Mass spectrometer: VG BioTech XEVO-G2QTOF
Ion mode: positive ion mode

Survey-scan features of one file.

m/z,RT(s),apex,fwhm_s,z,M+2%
249.914,775,3.5e2,4,-,-
354.841,775,3.4e2,1,1,-
353.830,775,2.6e2,1,-,-
127.973,775,1.6e2,1,-,-
356.846,775,1.4e2,2,-,-
258.891,775,3.0e2,3,-,-
253.905,775,1.8e2,1,-,-
149.987,776,3.8e2,8,-,-
201.978,776,2.2e2,5,-,-
243.884,776,2.0e2,2,-,-
242.877,776,1.6e2,2,-,-
280.919,776,1.5e2,2,-,-
200.969,776,1.3e2,3,-,-
190.951,776,1.2e2,3,-,-
139.467,776,1.2e2,3,-,-
188.958,776,2.0e2,4,-,-
213.886,776,1.6e2,5,-,-
141.987,776,1.4e2,2,-,-
341.812,776,3.2e2,2,-,-
239.891,776,2.3e2,2,-,-
242.984,776,2.2e2,3,-,-
183.967,776,1.6e2,3,-,-
224.992,776,1.2e2,4,-,-
152.997,776,1.1e2,3,-,-
171.995,777,2.9e2,4,-,-
283.909,777,2.0e2,4,-,-
274.858,777,1.5e2,5,-,-
144.984,778,2.4e2,9,-,-
91.502,778,2.0e2,3,-,-
158.988,778,1.4e2,3,-,-
180.984,778,1.3e2,8,-,-
90.503,779,3.0e2,8,-,-
158.003,779,2.2e2,7,-,-
140.952,779,2.0e2,9,-,-
153.008,779,1.4e2,4,-,-
188.982,779,1.2e2,8,-,-
159.967,779,2.6e2,2,-,-
140.997,779,2.5e2,9,-,-
109.021,779,2.3e2,9,-,-
287.894,779,1.6e2,10,-,-
